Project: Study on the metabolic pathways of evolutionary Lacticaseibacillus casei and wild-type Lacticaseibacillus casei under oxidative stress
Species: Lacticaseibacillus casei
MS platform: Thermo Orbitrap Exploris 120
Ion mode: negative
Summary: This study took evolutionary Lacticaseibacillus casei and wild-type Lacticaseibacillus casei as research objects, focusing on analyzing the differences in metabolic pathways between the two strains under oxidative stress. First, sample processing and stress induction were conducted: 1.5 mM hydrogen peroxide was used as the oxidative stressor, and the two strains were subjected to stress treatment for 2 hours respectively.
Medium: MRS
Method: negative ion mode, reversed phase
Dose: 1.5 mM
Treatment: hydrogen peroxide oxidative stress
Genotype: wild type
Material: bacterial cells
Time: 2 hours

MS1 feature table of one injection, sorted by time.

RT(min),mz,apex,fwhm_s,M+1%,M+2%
0.70,329.147,9.7e5,2,-,-
0.70,474.184,9.2e5,2,-,-
0.70,556.237,9.1e5,2,-,-
0.70,470.187,9.0e5,2,-,-
0.70,351.105,9.0e5,3,-,-
0.70,187.072,9.0e5,2,-,-
0.70,287.136,8.9e5,2,-,-
0.70,542.258,8.4e5,1,-,-
0.70,324.094,8.4e5,2,-,-
0.70,185.093,8.3e5,2,-,-
0.70,433.158,8.1e5,1,-,-
0.70,316.098,7.9e5,1,-,-
0.70,490.179,7.4e5,2,-,-
0.70,499.216,7.3e5,2,-,-
0.70,618.146,7.0e5,2,-,-
0.70,268.142,7.0e5,2,-,-
0.70,446.152,6.6e5,3,-,-
0.70,629.254,6.5e5,1,-,-
0.70,356.157,6.3e5,2,-,-
0.70,184.073,6.3e5,2,-,-
0.70,340.055,6.2e5,2,-,-
0.70,232.046,6.2e5,2,-,-
0.70,422.142,5.8e5,1,-,-
0.70,201.027,5.8e5,3,-,-
0.70,618.237,5.6e5,2,-,-
0.70,445.206,5.1e5,2,-,-
0.70,360.071,5.1e5,2,-,-
0.70,416.178,4.8e5,1,-,-
0.70,485.199,4.4e5,2,-,-
0.70,344.158,4.4e5,1,-,-
0.70,199.038,4.3e5,3,-,-
0.70,331.199,4.2e5,1,-,-
0.70,345.214,4.1e5,1,-,-
0.71,245.114,2.9e6,2,-,-
0.71,256.094,2.6e6,2,-,-
0.71,144.030,2.5e6,2,-,-
0.71,102.020,2.4e6,3,-,-
0.71,115.004,2.1e6,2,-,-
0.71,160.025,1.8e6,3,-,-
0.71,255.072,1.7e6,4,-,-
0.71,197.013,1.7e6,2,-,-
0.71,147.030,1.7e6,4,-,-
0.71,171.078,1.6e6,2,-,-
0.71,173.093,1.3e6,2,-,-
0.71,272.089,1.3e6,2,-,-
0.71,513.124,1.2e6,2,-,-
0.71,687.258,1.2e6,2,-,-
0.71,229.083,1.2e6,2,-,-
0.71,251.077,1.1e6,2,-,-
0.71,458.188,1.0e6,2,-,-
0.71,402.163,1.0e6,2,-,-
0.71,187.109,1.0e6,2,-,-
0.71,192.034,9.5e5,1,-,-
0.71,351.141,9.5e5,2,-,-
0.71,299.099,9.4e5,2,-,-
0.71,242.115,9.2e5,2,-,-
0.71,163.061,9.1e5,2,-,-
0.71,332.146,8.3e5,2,-,-
0.71,488.200,8.1e5,2,-,-
0.71,217.119,7.7e5,1,-,-
0.71,244.130,7.5e5,2,-,-
0.71,412.183,7.4e5,2,-,-
0.71,575.232,7.4e5,2,-,-
0.71,126.020,7.3e5,2,-,-
0.71,292.104,7.1e5,3,-,-
0.71,600.226,6.8e5,2,-,-
0.71,489.196,6.8e5,3,-,-
0.71,229.047,6.6e5,2,-,-
0.71,330.061,6.4e5,2,-,-
0.71,245.078,6.2e5,2,-,-
0.71,395.131,6.1e5,2,-,-
0.71,325.089,6.0e5,2,-,-
0.71,315.060,5.8e5,4,-,-
0.71,150.042,5.8e5,1,-,-
0.71,226.083,5.4e5,1,-,-
0.71,167.021,5.2e5,1,-,-
0.71,274.141,5.1e5,2,-,-
0.71,799.323,4.9e5,1,-,-
0.71,614.243,4.7e5,1,-,-
0.71,313.152,4.7e5,4,-,-
0.71,331.162,4.5e5,2,-,-
0.71,521.211,4.1e5,1,-,-
0.71,146.082,4.1e5,3,-,-
0.71,160.062,1.7e6,3,-,-
0.71,484.217,1.1e6,2,-,-
0.71,313.044,7.5e5,2,-,-
0.71,370.173,6.8e5,2,-,-
0.71,204.051,5.6e5,3,-,-
0.71,540.242,5.4e5,2,-,-
0.71,357.141,5.1e5,2,-,-
0.71,296.099,5.1e5,3,-,-
0.71,685.279,4.7e5,1,-,-
0.71,347.040,4.4e5,2,-,-
0.71,357.105,4.1e5,2,-,-
0.72,112.986,3.3e6,3,-,-
0.72,290.088,2.2e6,3,-,-
0.72,173.104,1.1e6,3,-,-
0.72,340.125,4.8e5,3,-,-
0.72,206.049,5.2e5,2,-,-
0.72,275.071,4.7e5,2,-,-
0.73,103.004,2.9e6,1,-,-
0.73,164.957,2.7e6,3,-,-
0.73,242.052,2.2e6,5,-,-
0.73,102.957,9.5e5,3,-,-
0.73,302.101,9.1e5,4,-,-
0.73,128.960,7.4e5,3,-,-
0.73,96.956,6.8e5,1,-,-
0.73,302.136,4.7e5,3,-,-
0.73,181.947,4.3e5,2,-,-
0.73,131.035,2.2e6,5,-,-
0.73,186.930,5.9e5,3,-,-
0.73,711.220,5.7e5,3,-,-
0.73,162.041,4.2e5,4,-,-
0.73,250.093,4.1e5,4,-,-
0.73,216.928,2.8e6,3,-,-
0.73,180.931,8.2e5,3,-,-
0.73,283.034,7.0e5,4,-,-
0.73,266.005,6.9e5,3,-,-
0.73,412.966,6.0e5,2,-,-
0.73,131.046,6.0e5,5,-,-
0.73,284.099,5.6e5,3,-,-
0.73,147.049,5.2e5,3,-,-
0.73,283.024,4.4e5,3,-,-
0.73,252.964,4.3e5,3,-,-
0.74,164.948,3.4e6,4,-,-
0.74,336.878,1.5e6,2,-,-
0.74,314.906,1.4e6,3,-,-
0.74,396.993,1.3e6,3,-,-
0.74,386.130,1.2e6,4,-,-
0.74,352.853,1.0e6,2,-,-
0.74,154.919,7.2e5,3,-,-
0.74,345.020,6.9e5,3,-,-
0.74,298.114,6.3e5,3,-,-
0.74,241.083,5.3e5,3,-,-
0.74,330.880,4.9e5,3,-,-
0.74,326.109,4.9e5,4,-,-
0.74,156.925,4.7e5,2,-,-
0.74,102.028,4.4e5,3,-,-
0.74,305.007,4.3e5,3,-,-
0.74,559.034,4.2e5,2,-,-
0.74,315.000,4.2e5,4,-,-
0.74,232.893,2.7e6,3,-,-
0.74,96.956,1.8e6,1,-,-
0.74,238.901,1.1e6,2,-,-
0.74,341.909,1.1e6,6,-,-
0.74,180.921,8.2e5,2,-,-
0.74,125.001,6.7e5,6,-,-
0.74,295.093,4.5e5,2,-,-
0.74,599.025,4.5e5,2,-,-
0.74,614.999,4.5e5,1,-,-
0.74,284.990,4.4e5,3,-,-
0.74,364.055,4.4e5,4,-,-
0.75,243.062,3.2e6,11,11,-
0.75,314.896,3.0e6,3,-,-
0.75,336.869,2.1e6,3,-,-
0.75,426.022,1.6e6,6,-,-
0.75,293.018,1.5e6,4,-,-
0.75,352.842,1.3e6,3,-,-
0.75,601.130,1.2e6,5,29,-
0.75,265.995,1.1e6,3,-,-
0.75,763.184,8.7e5,5,-,-
0.75,330.870,8.6e5,3,-,-
0.75,218.914,8.3e5,3,-,-
0.75,174.041,7.2e5,7,-,-
0.75,198.908,6.3e5,3,-,-
0.75,251.980,6.1e5,3,-,-
0.75,341.039,6.1e5,3,-,-
0.75,281.969,4.8e5,2,-,-
0.75,291.002,4.2e5,6,-,-
0.75,126.905,1.8e6,4,-,-
0.75,438.091,1.3e6,4,-,-
0.75,238.892,1.2e6,3,-,-
0.75,358.056,4.2e5,6,-,-
0.75,356.989,4.2e5,1,-,-
0.76,399.046,7.1e5,5,-,-
0.76,254.981,6.0e5,4,-,-
0.76,434.845,4.5e5,3,-,-
0.76,310.979,1.9e6,7,-,-
0.76,379.069,1.8e6,4,-,-
0.77,336.858,2.0e6,4,-,-
0.77,341.029,1.8e6,7,-,-
0.77,338.988,1.5e6,7,-,-
0.77,314.886,1.0e6,4,-,-
0.77,378.072,8.6e5,3,-,-
0.77,248.978,6.4e5,3,-,-
0.77,346.824,6.1e5,4,-,-
0.77,365.053,4.7e5,3,-,-
0.77,267.029,4.3e5,6,-,-
0.77,218.905,2.0e6,4,-,-
0.77,352.831,1.4e6,4,-,-
0.77,234.880,8.9e5,3,-,-
0.77,332.951,7.2e5,6,-,-
0.77,408.946,6.3e5,3,-,-
0.77,79.957,6.1e5,3,-,-
0.77,347.002,4.4e5,1,-,-
0.77,340.045,4.3e5,6,-,-
0.77,248.856,4.3e5,5,-,-
0.77,217.909,4.2e5,5,-,-
0.78,326.943,3.2e6,6,-,-
0.78,369.038,1.2e6,4,-,-
0.78,463.099,6.1e5,4,-,-
0.78,395.064,5.8e5,3,-,-
0.78,348.924,5.5e5,6,-,-
0.78,278.027,5.2e5,5,-,-
0.78,195.927,4.3e5,4,-,-
0.78,130.999,9.9e5,6,-,-
0.78,439.876,7.1e5,4,-,-
0.78,540.949,6.8e5,3,-,-
0.78,330.851,4.8e5,4,-,-
0.78,537.849,4.8e5,2,-,-
0.79,97.959,2.7e6,6,-,-
0.79,196.923,2.3e6,4,-,-
0.79,314.877,1.2e6,3,-,-
0.79,196.932,8.2e5,5,-,-
0.79,391.032,7.2e5,4,-,-
0.79,538.083,5.0e5,5,-,-
0.79,405.028,2.6e6,5,20,-
0.79,435.958,1.9e6,5,-,-
0.79,444.023,6.6e5,5,-,-
0.79,533.928,6.5e5,3,-,-
0.79,485.081,4.6e5,3,-,-
0.79,210.992,4.2e5,4,-,-
0.80,194.027,7.6e5,4,-,-
0.80,430.917,7.3e5,4,-,-
0.80,446.892,6.9e5,3,-,-
0.80,442.979,6.7e5,3,-,-
0.80,268.013,5.6e5,6,-,-
0.80,420.011,5.1e5,5,-,-
0.80,305.018,2.4e6,4,-,-
0.80,341.897,1.4e6,6,-,-
0.80,312.965,6.9e5,5,-,-
0.80,346.813,6.2e5,5,-,-
0.80,253.998,5.4e5,4,-,-
0.80,556.921,4.7e5,2,-,-
0.80,190.999,8.1e5,5,-,-
0.80,174.013,7.1e5,6,-,-
0.80,440.873,6.3e5,4,-,-
0.80,342.013,4.8e5,2,-,-
0.80,460.018,4.7e5,3,-,-
0.80,436.962,4.6e5,5,-,-
0.80,372.072,4.5e5,5,-,-
0.81,289.937,3.0e6,8,-,-
0.81,279.029,1.2e6,4,-,-
0.81,213.002,7.5e5,7,-,-
0.82,259.007,6.1e5,4,-,-
0.82,96.964,1.4e6,4,-,-
0.82,196.885,9.6e5,11,-,-
0.82,279.908,4.3e5,8,-,-
0.83,289.068,9.5e5,7,-,-
0.83,175.933,6.8e5,7,-,-
0.83,342.906,6.5e5,5,-,-
0.84,199.038,1.4e6,3,-,-
0.84,431.141,8.9e5,3,-,-
0.84,333.963,6.0e5,2,-,-
0.84,126.020,5.1e5,4,-,-
0.85,303.033,1.6e6,3,-,-
0.85,187.042,1.3e6,2,-,-
0.85,240.911,9.0e5,4,-,-
0.85,424.007,7.6e5,5,-,-
0.85,402.995,7.2e5,10,-,-
0.85,282.029,5.7e5,7,-,-
0.85,224.948,1.2e6,3,-,-
0.85,217.012,1.0e6,3,-,-
0.85,96.965,5.9e5,2,-,-
0.86,333.094,1.4e6,3,-,-
0.86,232.975,8.3e5,3,-,-
0.86,208.983,1.9e6,3,-,-
0.86,157.012,1.8e6,5,-,-
0.86,224.957,5.0e5,4,-,-
0.87,307.034,1.1e6,3,-,-
0.87,246.008,7.1e5,3,-,-
0.87,146.983,4.7e5,4,-,-
0.87,103.004,2.8e6,3,-,-
0.87,565.047,9.0e5,6,-,-
0.87,240.049,8.2e5,4,-,-
0.87,188.949,7.1e5,6,-,-
0.87,172.986,5.1e5,3,-,-
0.88,384.984,8.4e5,6,-,-
0.88,186.856,4.7e5,4,-,-
0.88,606.074,1.8e6,5,22,-
0.88,72.993,1.2e6,4,-,-
0.88,88.004,8.4e5,17,-,-
0.88,100.004,5.8e5,5,-,-
0.88,298.024,4.9e5,4,-,-
0.88,247.994,5.4e5,4,-,-
0.88,263.959,4.1e5,4,-,-
0.89,78.959,3.2e6,1,-,-
0.89,247.985,1.4e6,4,-,-
0.89,226.012,1.3e6,4,-,-
0.89,196.023,7.7e5,4,-,-
0.89,96.956,6.1e5,4,-,-
0.89,315.131,5.5e5,3,-,-
0.89,216.099,4.1e5,6,-,-
0.90,163.025,9.1e5,4,-,-
0.90,229.047,5.1e5,2,-,-
0.91,78.959,2.8e6,2,-,-
0.91,113.024,3.1e6,5,-,-
0.91,160.025,1.9e6,3,-,-
0.91,235.926,4.7e5,3,-,-
0.92,420.009,2.0e6,2,-,-
0.92,526.119,9.3e5,1,-,-
0.92,361.136,7.0e5,2,-,-
0.92,130.015,5.6e5,2,-,-
0.92,233.078,4.3e5,1,-,-
0.93,217.083,2.8e6,1,-,-
0.93,262.093,2.1e6,1,13,-
0.93,150.042,8.4e5,1,-,-
0.93,145.014,8.2e5,1,-,-
0.93,134.047,7.6e5,2,-,-
0.93,262.002,6.1e5,1,-,-
0.93,360.060,5.3e5,1,-,-
0.93,414.044,4.9e5,1,-,-
0.93,116.035,1.6e6,1,-,-
0.93,256.013,6.9e5,6,-,-
0.93,171.077,5.9e5,1,-,-
0.93,163.061,4.3e5,1,-,-
0.94,278.125,1.8e6,2,-,-
0.94,215.067,1.4e6,1,-,-
0.94,514.071,1.4e6,1,-,-
0.94,539.066,1.9e6,1,-,-
0.94,238.003,1.9e6,6,-,-
0.94,211.001,1.6e6,2,-,-
0.95,668.076,3.4e6,2,-,-
0.95,709.114,3.3e6,2,-,-
0.95,130.999,3.3e6,3,-,-
0.95,652.081,3.1e6,2,-,-
0.95,647.064,2.8e6,2,-,-
0.95,513.124,2.2e6,2,-,-
0.95,725.108,1.9e6,2,-,-
0.95,251.077,1.4e6,3,-,-
0.95,256.094,1.0e6,3,-,-
0.95,652.196,1.8e6,2,-,-
0.95,693.117,1.7e6,1,-,-
0.95,522.088,1.6e6,1,-,-
0.95,174.041,1.4e6,3,-,-
0.95,290.088,1.1e6,5,-,-
0.95,557.159,6.8e5,2,-,-
0.95,328.045,1.7e6,3,-,-
0.95,628.991,1.7e6,2,-,-
0.95,627.985,1.1e6,2,-,-
0.95,122.025,1.1e6,8,-,-
0.96,426.963,1.5e6,2,-,-
0.96,154.998,1.2e6,2,-,-
0.97,310.969,3.5e6,2,-,-
0.97,474.184,1.4e6,2,-,-
0.97,442.007,1.1e6,5,-,-
0.97,275.071,5.6e5,1,-,-
0.98,491.093,1.2e6,1,-,-
0.98,326.943,6.7e5,2,-,-
0.98,373.981,1.4e6,2,-,-
0.98,91.004,1.4e6,18,-,-
0.98,358.018,1.2e6,2,-,-
0.98,310.979,5.8e5,4,-,-
0.98,218.067,5.5e5,3,-,-
0.98,310.997,5.2e5,2,-,-
0.98,254.034,4.3e5,3,-,-
0.99,295.034,2.6e6,2,-,-
0.99,359.157,1.9e6,2,-,-
0.99,275.088,1.5e6,2,-,-
0.99,204.051,4.9e5,2,-,-
0.99,247.985,2.2e6,3,-,-
0.99,372.974,1.9e6,3,-,-
0.99,129.032,1.7e6,2,-,-
0.99,288.120,1.2e6,2,-,-
0.99,470.152,1.2e6,2,-,-
0.99,186.041,8.8e5,3,-,-
0.99,164.012,7.4e5,2,-,-
0.99,280.104,6.9e5,3,-,-
0.99,88.012,6.2e5,3,-,-
0.99,217.119,6.0e5,1,-,-
0.99,279.922,5.6e5,2,-,-
0.99,263.968,5.1e5,2,-,-
0.99,345.141,5.0e5,2,-,-
0.99,118.051,4.4e5,2,-,-
1.00,440.040,1.4e6,2,-,-
1.00,247.994,1.3e6,3,-,-
1.00,357.002,1.2e6,2,-,-
1.00,284.075,9.6e5,2,-,-
1.00,262.093,9.4e5,2,-,-
1.00,263.959,6.9e5,3,-,-
1.00,306.083,6.8e5,1,-,-
1.00,336.060,5.9e5,2,-,-
1.00,558.049,4.1e5,4,-,-
1.00,231.028,1.4e6,2,-,-
1.00,484.216,1.4e6,3,36,-
1.00,495.064,7.9e5,2,-,-
1.00,245.078,7.5e5,3,-,-
1.00,227.960,7.1e5,3,-,-
1.00,259.022,4.7e5,2,-,-
1.00,275.017,4.6e5,3,-,-
1.00,436.087,4.5e5,2,-,-
1.00,249.025,4.3e5,4,-,-
1.01,160.062,2.5e6,2,-,-
1.01,421.110,1.3e6,2,-,-
1.01,196.023,1.3e6,3,-,-
1.01,360.105,8.0e5,2,-,-
1.01,240.049,8.0e5,4,-,-
1.01,185.994,7.5e5,2,-,-
1.01,282.029,5.9e5,3,-,-
1.01,515.174,5.1e5,2,-,-
